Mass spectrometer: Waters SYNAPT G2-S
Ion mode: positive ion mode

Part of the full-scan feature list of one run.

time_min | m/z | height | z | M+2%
16.47 | 507.477 | 8.1e3 | - | -
16.47 | 588.507 | 5.1e3 | - | -
16.52 | 863.780 | 1.3e4 | - | -
16.52 | 521.492 | 8.1e3 | - | -
16.58 | 1049.836 | 1.5e4 | 1 | -
16.58 | 263.237 | 1.0e4 | - | -
16.58 | 912.800 | 9.1e3 | 1 | -
16.63 | 603.606 | 8.5e3 | - | -
16.68 | 509.491 | 7.4e3 | - | -
16.68 | 627.536 | 6.8e3 | - | -
16.68 | 245.226 | 6.7e3 | - | -
16.68 | 121.101 | 5.1e3 | - | -
16.78 | 615.535 | 7.9e3 | - | -
16.78 | 273.258 | 5.5e3 | - | -
16.78 | 214.090 | 4.8e3 | - | -
16.83 | 247.242 | 1.0e4 | - | -
16.83 | 552.331 | 4.7e3 | - | -
16.88 | 188.054 | 5.8e3 | - | -
16.96 | 298.347 | 5.3e3 | - | -
17.01 | 411.396 | 1.5e4 | - | -
17.01 | 135.117 | 5.8e3 | - | -
17.06 | 149.132 | 5.1e3 | - | -
17.11 | 549.523 | 1.0e4 | - | -
17.16 | 657.581 | 9.1e3 | - | -
17.16 | 561.560 | 6.8e3 | - | -
17.16 | 533.529 | 5.8e3 | - | -
17.26 | 645.581 | 1.1e4 | - | -
17.26 | 853.672 | 5.5e3 | - | -
17.26 | 803.703 | 5.4e3 | - | -
17.31 | 673.613 | 1.1e4 | - | -
17.31 | 787.621 | 5.5e3 | - | -
17.36 | 609.382 | 5.6e3 | - | -
17.36 | 354.082 | 5.5e3 | - | -
17.44 | 605.584 | 1.3e4 | - | -
17.44 | 589.590 | 5.9e3 | - | -
17.64 | 1012.927 | 1.4e4 | - | -
17.74 | 701.644 | 1.2e4 | - | -
17.79 | 439.414 | 1.4e4 | - | -
17.79 | 621.615 | 1.3e4 | - | -
17.92 | 453.430 | 1.1e4 | - | -
